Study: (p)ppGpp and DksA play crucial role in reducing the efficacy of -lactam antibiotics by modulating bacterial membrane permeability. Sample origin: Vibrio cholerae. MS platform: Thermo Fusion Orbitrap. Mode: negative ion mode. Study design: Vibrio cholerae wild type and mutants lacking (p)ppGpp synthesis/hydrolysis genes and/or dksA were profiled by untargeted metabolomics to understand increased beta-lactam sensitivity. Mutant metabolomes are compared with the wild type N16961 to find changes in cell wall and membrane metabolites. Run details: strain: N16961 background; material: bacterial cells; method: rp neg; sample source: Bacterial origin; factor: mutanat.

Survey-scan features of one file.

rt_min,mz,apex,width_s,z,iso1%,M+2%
9.92,554.989,1.4e4,32,-,-,-
9.92,709.048,1.4e4,14,-,-,-
9.95,548.998,2.9e4,41,-,-,-
9.95,504.991,2.9e4,41,-,-,-
9.95,557.005,2.5e4,43,-,-,-
9.95,536.998,2.3e4,41,-,-,-
9.95,484.985,2.3e4,37,-,-,-
9.95,634.995,2.3e4,41,-,-,-
9.95,583.019,2.2e4,30,-,-,-
9.95,731.014,1.6e4,27,-,-,-
9.95,460.985,1.5e4,18,-,-,-
9.95,512.980,1.4e4,11,-,-,-
9.95,578.989,1.4e4,29,-,-,-
9.95,605.023,1.2e4,11,-,-,-
9.95,440.978,1.1e4,14,-,-,-
9.98,472.984,2.7e4,34,-,-,-
9.98,589.010,2.1e4,43,-,-,-
9.98,586.994,1.7e4,32,-,-,-
9.98,452.978,1.3e4,21,-,-,-
10.01,174.002,2.4e4,48,-,-,-
10.01,528.992,2.3e4,45,-,-,-
10.01,784.510,2.1e4,16,-,-,-
10.01,815.507,1.3e4,27,-,-,-
10.01,546.982,1.3e4,27,-,-,-
10.04,601.010,2.3e4,34,-,-,-
10.04,581.005,2.2e4,78,-,-,-
10.04,639.026,1.8e4,41,-,-,-
10.04,747.008,1.2e4,28,-,-,-
10.04,550.977,9.7e3,12,-,-,-
10.07,702.508,3.1e4,34,-,-,-
10.07,506.326,2.2e4,7,-,-,-
10.07,607.001,1.7e4,32,-,-,-
10.07,428.978,1.6e4,9,-,-,-
10.07,671.033,1.3e4,27,-,-,-
10.07,919.474,1.1e4,23,-,-,-
10.07,665.023,1.1e4,14,-,-,-
10.07,624.991,1.0e4,21,-,-,-
10.10,799.486,2.4e4,36,-,-,-
10.10,598.996,1.7e4,55,-,-,-
10.10,522.982,1.3e4,21,-,-,-
10.10,773.471,1.3e4,27,-,-,-
10.10,651.007,1.3e4,14,-,-,-
10.10,284.997,1.2e4,43,-,-,-
10.13,566.988,1.6e4,30,-,-,-
10.13,502.975,1.0e4,16,-,-,-
10.13,778.507,9.9e3,27,-,-,-
10.13,461.159,9.1e3,11,-,-,-
10.16,194.924,1.1e4,16,-,-,-
10.16,182.989,1.0e4,12,-,-,-
10.19,772.467,2.9e4,32,-,-,-
10.19,675.007,1.3e4,18,-,-,-
10.19,307.138,1.3e4,20,-,-,-
10.21,777.504,2.8e4,34,-,-,-
10.21,918.471,2.6e4,36,-,-,-
10.21,676.493,1.8e4,30,1,55,-
10.21,707.014,1.3e4,21,-,-,-
10.21,385.011,1.2e4,44,-,-,-
10.21,683.013,1.2e4,12,-,-,-
10.21,769.010,1.2e4,41,-,-,-
10.21,332.998,1.1e4,106,-,-,-
10.21,218.989,1.0e4,43,-,-,-
10.21,721.030,1.0e4,16,-,-,-
10.21,658.995,1.0e4,14,-,-,-
10.21,490.975,9.4e3,21,-,-,-
10.21,695.014,9.2e3,9,-,-,-
10.21,191.946,9.2e3,37,-,-,-
10.21,786.528,8.9e3,23,-,-,-
10.21,716.999,8.7e3,9,-,-,-
10.27,90.994,9.2e3,18,-,-,-
10.30,323.107,3.5e4,7,-,-,-
10.30,980.664,2.9e4,7,-,-,-
10.30,469.110,2.7e4,7,-,-,-
10.33,265.096,3.0e4,7,-,-,-
10.33,265.201,2.9e4,7,-,-,-
10.36,269.212,2.2e4,7,-,-,-
10.36,351.291,1.6e4,7,-,-,-
10.36,91.014,1.1e4,11,-,-,-
10.36,70.117,1.0e4,7,-,-,-
10.36,585.290,8.9e3,7,-,-,-
10.36,274.996,7.0e3,25,-,-,-
10.36,148.919,6.9e3,16,-,-,-
10.39,299.259,1.8e4,7,-,-,-
10.39,706.494,9.1e3,21,-,-,-
10.42,298.522,1.6e4,7,-,-,-
10.42,295.794,1.4e4,7,-,-,-
10.42,427.111,1.2e4,7,-,-,-
10.42,321.153,1.1e4,23,-,-,-
10.42,357.109,1.1e4,9,-,-,-
10.42,367.020,7.2e3,9,-,-,-
10.45,501.115,2.5e4,12,-,-,-
10.45,355.112,2.4e4,11,-,-,-
10.45,297.202,1.7e4,7,-,-,-
10.45,183.011,1.6e4,9,-,-,-
10.45,297.212,8.9e3,9,-,-,-
10.45,388.985,6.7e3,44,-,-,-
10.45,143.071,6.7e3,35,-,-,-
10.45,146.987,5.8e3,9,-,-,-
10.48,371.244,8.8e3,21,-,-,-
10.48,770.571,7.2e3,11,-,-,-
10.51,377.273,2.1e4,55,-,-,-
10.51,881.478,6.8e3,25,-,-,-
10.51,127.015,6.6e3,62,-,-,-
10.51,361.010,5.9e3,18,-,-,-
10.51,466.996,5.3e3,25,-,-,-
10.54,775.551,3.4e4,53,1,58,-
10.54,685.482,2.6e4,41,-,-,-
10.54,313.238,2.6e4,7,-,-,-
10.54,759.519,2.3e4,48,1,52,-
10.54,619.435,2.1e4,39,-,-,-
10.54,735.482,1.9e4,35,1,37,-
10.54,852.499,1.7e4,35,1,57,-
10.54,649.553,1.6e4,23,1,51,-
10.54,295.228,1.2e4,11,-,-,-
10.54,812.543,9.0e3,25,-,-,-
10.54,301.012,7.8e3,32,-,-,-
10.54,117.055,7.1e3,18,-,-,-
10.54,429.017,6.8e3,12,-,-,-
10.54,463.002,5.7e3,18,-,-,-
10.54,543.008,5.6e3,11,-,-,-
10.57,190.994,1.1e4,101,-,-,-
10.57,873.490,8.4e3,14,-,-,-
10.57,387.115,8.2e3,21,-,-,-
10.57,397.011,6.9e3,14,-,-,-
10.57,343.000,6.8e3,20,-,-,-
10.57,235.000,6.5e3,9,-,-,-
10.57,246.981,5.9e3,39,-,-,-
10.60,442.167,2.4e4,7,-,-,-
10.60,223.020,1.8e4,114,-,-,-
10.60,633.451,1.4e4,55,-,-,-
10.60,253.145,1.1e4,105,-,-,-
10.60,267.006,7.9e3,16,-,-,-
10.60,501.036,7.6e3,14,-,-,-
10.60,137.035,7.3e3,62,-,-,-
10.60,515.014,7.1e3,16,-,-,-
10.60,633.036,6.5e3,7,-,-,-
10.60,231.006,6.2e3,58,-,-,-
10.60,224.999,5.8e3,27,-,-,-
10.63,598.517,9.6e3,27,-,-,-
10.63,255.233,7.2e3,7,-,-,-
10.63,495.008,7.0e3,23,-,-,-
10.63,395.263,6.8e3,14,-,-,-
10.63,165.019,6.5e3,57,-,-,-
10.63,344.979,6.4e3,20,-,-,-
10.63,285.017,5.8e3,34,-,-,-
10.63,426.982,5.5e3,18,-,-,-
10.63,399.008,5.4e3,12,-,-,-
10.66,279.164,3.3e4,12,-,-,-
10.66,470.198,2.1e4,9,-,-,-
10.66,389.005,7.2e3,18,-,-,-
10.66,497.004,6.9e3,20,-,-,-
10.66,171.066,6.2e3,58,-,-,-
10.69,402.164,2.8e4,7,-,-,-
10.69,383.190,1.6e4,7,-,-,-
10.69,311.110,1.4e4,14,-,-,-
10.69,283.264,1.2e4,9,-,-,-
10.72,645.327,3.2e4,11,1,40,-
10.72,515.131,1.8e4,18,-,-,-
10.72,623.345,1.7e4,7,-,-,-
10.72,425.149,1.2e4,12,-,-,-
10.72,310.997,6.5e3,12,-,-,-
10.75,183.012,2.5e4,14,-,-,-
10.75,441.127,1.8e4,12,-,-,-
10.75,77.917,1.4e4,9,-,-,-
10.75,477.343,1.3e4,7,-,-,-
10.75,437.115,8.6e3,9,-,-,-
10.75,395.130,6.1e3,7,-,-,-
10.75,509.114,5.4e3,9,-,-,-
10.78,421.188,1.5e4,7,-,-,-
10.78,309.719,1.5e4,11,-,-,-
10.78,312.629,1.5e4,11,-,-,-
10.78,431.558,7.2e3,9,-,-,-
10.81,311.240,1.1e4,11,-,-,-
10.81,321.210,8.2e3,16,-,-,-
10.84,674.476,3.3e4,32,1,48,-
10.84,299.260,2.5e4,9,-,-,-
10.84,998.654,2.2e4,12,1,52,-
10.84,311.231,1.7e4,12,-,-,-
10.84,327.164,7.5e3,9,-,-,-
10.84,620.438,6.8e3,27,-,-,-
10.84,150.999,6.5e3,21,-,-,-
10.84,383.353,5.6e3,12,-,-,-
10.87,489.214,1.3e4,7,-,-,-
10.87,211.000,8.5e3,46,-,-,-
10.87,581.526,7.8e3,14,-,-,-
10.87,871.475,6.3e3,16,-,-,-
10.87,143.035,6.2e3,32,-,-,-
10.87,633.036,6.0e3,16,-,-,-
10.87,312.991,5.7e3,18,-,-,-
10.87,531.026,5.5e3,23,-,-,-
10.90,617.419,1.8e4,34,1,35,-
10.90,549.245,1.3e4,9,-,-,-
10.90,744.436,1.1e4,12,-,-,-
10.90,218.988,1.1e4,14,-,-,-
10.90,302.987,7.2e3,43,-,-,-
10.90,615.008,5.8e3,18,-,-,-
10.92,662.478,3.1e4,14,1,51,-
10.92,822.452,2.9e4,12,1,46,-
10.92,785.459,2.0e4,34,1,36,-
10.92,749.473,1.8e4,12,-,-,-
10.92,810.527,1.8e4,37,1,53,-
10.92,733.503,1.7e4,53,1,40,-
10.92,540.992,8.0e3,7,-,-,-
10.92,499.003,7.9e3,57,-,-,-
10.92,379.001,7.9e3,58,-,-,-
10.92,567.007,6.7e3,12,-,-,-
10.92,92.008,6.4e3,21,-,-,-
10.92,317.003,5.9e3,14,-,-,-
10.92,397.011,5.8e3,16,-,-,-
10.92,257.002,5.2e3,21,-,-,-
10.92,461.005,5.2e3,14,-,-,-
10.92,563.033,4.9e3,7,-,-,-
10.95,449.023,8.6e3,85,-,-,-
10.95,269.006,7.6e3,82,-,-,-
10.95,229.108,7.4e3,23,-,-,-
10.95,515.014,7.4e3,11,-,-,-
10.95,329.003,7.4e3,50,-,-,-
10.95,771.455,7.3e3,9,-,-,-
10.95,447.007,7.3e3,14,-,-,-
10.95,547.021,7.2e3,10,-,-,-
10.95,597.018,6.8e3,16,-,-,-
10.95,145.087,5.8e3,27,-,-,-
10.95,431.015,4.7e3,14,-,-,-
10.98,251.093,1.4e4,91,-,-,-
10.98,689.440,1.1e4,25,-,-,-
10.98,796.436,9.5e3,14,1,67,-
10.98,517.011,8.5e3,53,-,-,-
10.98,389.210,8.5e3,50,-,-,-
10.98,202.994,7.2e3,87,-,-,-
10.98,146.987,6.4e3,41,-,-,-
10.98,255.006,6.3e3,23,-,-,-
10.98,394.995,5.8e3,11,-,-,-
10.98,260.997,5.4e3,30,-,-,-
10.98,283.138,5.2e3,19,-,-,-
10.98,142.051,4.4e3,16,-,-,-
11.01,361.167,3.4e4,9,-,-,-
11.01,321.221,2.1e4,7,-,-,-
11.01,463.002,7.2e3,11,-,-,-
11.01,207.005,6.6e3,30,-,-,-
11.01,416.999,6.5e3,18,-,-,-
11.01,375.006,5.5e3,10,-,-,-
11.01,547.001,5.1e3,16,-,-,-
11.04,529.305,2.1e4,7,-,-,-
11.07,396.991,7.3e3,16,-,-,-
11.10,683.493,2.4e4,7,-,-,-
11.10,326.751,2.0e4,14,-,-,-
11.10,323.629,1.9e4,14,-,-,-
11.10,986.655,8.9e3,10,-,-,-
11.10,326.745,8.7e3,14,-,-,-
11.13,90.993,2.7e4,14,-,-,-
11.13,383.143,1.5e4,14,-,-,-
11.13,323.635,1.2e4,14,-,-,-
11.16,410.162,1.7e4,10,-,-,-
11.16,505.333,1.2e4,12,-,-,-
11.16,455.142,9.1e3,14,-,-,-
11.16,136.892,8.9e3,12,-,-,-
11.16,252.991,8.3e3,62,-,-,-
11.16,361.010,8.2e3,39,-,-,-
11.16,439.165,7.9e3,10,-,-,-
11.16,673.358,7.3e3,9,-,-,-
11.16,157.050,6.4e3,39,-,-,-
11.19,758.497,2.6e4,12,1,34,-
11.19,678.472,2.2e4,7,-,-,-
11.19,666.060,8.3e3,14,-,-,-
11.22,369.220,1.8e4,11,-,-,-
11.22,236.999,9.7e3,99,-,-,-
11.22,211.000,8.3e3,39,-,-,-
11.22,99.009,6.2e3,23,-,-,-
11.25,218.989,1.3e4,28,-,-,-
11.25,206.989,9.1e3,110,-,-,-
11.25,481.029,7.8e3,27,-,-,-
11.25,463.002,6.8e3,18,-,-,-
11.25,511.001,6.0e3,14,-,-,-
11.25,221.004,5.9e3,25,-,-,-
11.25,130.929,5.4e3,11,-,-,-
11.28,703.512,1.6e4,20,-,-,-
11.28,435.211,1.5e4,11,-,-,-
11.28,761.459,1.3e4,16,-,-,-
11.28,643.435,1.1e4,25,-,-,-
11.28,367.020,9.1e3,73,-,-,-
11.28,354.984,8.3e3,39,-,-,-
11.28,597.018,7.5e3,28,-,-,-
11.28,246.981,6.8e3,41,-,-,-
11.28,421.011,6.1e3,16,-,-,-
11.28,561.017,5.6e3,9,-,-,-
11.31,676.456,3.0e4,12,1,42,-
11.31,349.242,2.7e4,14,-,-,-
11.31,665.440,2.2e4,39,1,35,-
11.31,702.433,2.0e4,11,-,-,-
11.31,305.023,1.7e4,66,-,-,-
11.31,94.995,1.3e4,130,-,-,-
11.31,386.990,1.1e4,73,-,-,-
11.31,337.009,9.9e3,55,-,-,-
11.31,315.007,9.0e3,94,-,-,-
11.31,148.919,7.9e3,98,-,-,-
11.31,533.042,7.8e3,27,-,-,-
11.31,299.160,7.7e3,39,-,-,-
11.31,415.001,7.5e3,78,-,-,-
11.31,317.003,6.9e3,36,-,-,-
11.31,235.000,6.8e3,42,-,-,-
11.31,565.048,6.5e3,44,-,-,-
11.31,426.982,6.4e3,37,-,-,-
11.31,144.066,6.2e3,23,-,-,-
11.31,255.006,5.9e3,30,-,-,-
11.31,471.008,5.9e3,30,-,-,-
11.31,547.021,5.7e3,32,-,-,-
11.34,255.026,1.4e4,108,-,-,-
11.34,283.001,1.2e4,105,-,-,-
11.34,451.039,1.2e4,57,-,-,-
11.34,335.014,1.2e4,103,-,-,-
11.34,419.032,9.9e3,87,-,-,-
11.34,637.011,9.0e3,37,-,-,-
11.34,307.195,8.5e3,9,-,-,-
11.34,318.982,8.2e3,83,-,-,-
11.34,550.996,8.1e3,30,-,-,-
11.34,468.993,7.6e3,41,-,-,-
11.34,502.995,7.0e3,39,-,-,-
11.34,447.027,6.6e3,25,-,-,-
11.34,224.999,6.6e3,12,-,-,-
11.34,267.006,6.5e3,57,-,-,-
11.34,581.006,6.5e3,23,-,-,-
11.34,521.005,6.5e3,23,-,-,-
11.34,647.014,6.5e3,25,-,-,-
11.34,563.032,6.4e3,27,-,-,-
11.34,365.024,6.1e3,21,-,-,-
11.34,507.007,5.0e3,18,-,-,-
11.37,271.001,1.2e4,67,-,-,-
11.37,533.005,9.9e3,36,-,-,-
11.37,319.039,8.6e3,85,-,-,-
11.37,382.995,8.1e3,91,-,-,-
11.37,581.023,8.1e3,59,-,-,-
11.37,173.003,8.1e3,85,-,-,-
11.37,287.013,7.9e3,74,-,-,-
11.37,633.036,7.8e3,27,-,-,-
11.37,302.987,7.7e3,37,-,-,-
11.37,437.004,7.6e3,81,-,-,-
11.37,389.005,7.5e3,57,-,-,-
11.37,174.999,7.1e3,78,-,-,-
11.37,464.998,6.9e3,55,-,-,-
11.37,314.988,6.4e3,18,-,-,-
11.37,547.002,6.4e3,18,-,-,-
11.37,343.000,6.3e3,30,-,-,-
11.37,347.014,6.3e3,28,-,-,-
11.37,487.001,6.3e3,27,-,-,-
11.37,316.987,6.2e3,21,-,-,-
11.37,412.986,6.0e3,20,-,-,-
11.37,508.986,5.9e3,11,-,-,-
11.40,674.477,2.2e4,25,1,44,-
11.40,777.596,2.1e4,32,1,53,-
11.40,250.995,1.4e4,110,-,-,-
11.40,320.998,1.2e4,71,-,-,-
11.40,279.007,1.0e4,98,-,-,-
11.40,572.998,9.1e3,32,-,-,-
11.40,540.992,7.7e3,37,-,-,-
11.40,257.006,7.6e3,60,-,-,-
11.40,339.008,7.4e3,53,-,-,-
11.40,371.015,7.2e3,48,-,-,-
11.40,432.992,7.0e3,41,-,-,-
11.40,399.026,7.0e3,11,-,-,-
11.40,579.008,7.0e3,20,-,-,-
11.40,563.015,6.9e3,60,-,-,-
11.40,236.996,6.8e3,37,-,-,-
11.40,367.003,6.4e3,36,-,-,-
11.40,381.019,6.3e3,14,-,-,-
11.40,419.013,6.3e3,16,-,-,-
11.40,143.071,6.3e3,27,-,-,-
11.40,354.219,5.9e3,21,-,-,-
11.40,72.993,5.4e3,18,-,-,-
11.42,555.007,1.2e4,43,-,-,-
11.42,338.989,1.1e4,60,-,-,-
11.42,369.036,9.6e3,89,-,-,-
11.42,565.011,7.6e3,41,-,-,-
11.42,447.008,7.6e3,37,-,-,-
11.42,397.010,7.1e3,36,-,-,-
11.42,493.011,6.7e3,20,-,-,-
11.42,525.017,6.7e3,27,-,-,-
11.42,416.999,6.6e3,27,-,-,-
11.42,583.002,5.8e3,23,-,-,-
11.42,439.001,5.8e3,25,-,-,-
11.42,579.027,5.7e3,23,-,-,-
11.42,445.011,5.7e3,37,-,-,-
11.45,501.036,9.1e3,59,-,-,-
11.45,208.984,8.4e3,75,-,-,-
11.45,549.017,7.5e3,30,-,-,-
11.45,186.999,7.0e3,46,-,-,-
11.45,204.989,6.5e3,48,-,-,-
11.45,527.014,6.3e3,11,-,-,-
11.48,551.261,2.1e4,9,-,-,-
11.48,704.488,1.5e4,37,1,52,-
11.48,207.005,7.5e3,34,-,-,-
11.48,142.992,7.1e3,80,-,-,-
11.48,584.998,5.8e3,27,-,-,-
11.48,615.045,5.6e3,25,-,-,-
11.51,353.216,2.2e4,43,-,-,-
11.51,489.253,1.5e4,9,-,-,-
11.51,329.004,6.9e3,25,-,-,-
11.51,503.015,6.7e3,21,-,-,-
11.51,388.986,5.9e3,30,-,-,-
11.51,577.031,5.7e3,18,-,-,-
11.51,278.987,5.6e3,12,-,-,-
11.54,348.993,9.1e3,42,-,-,-
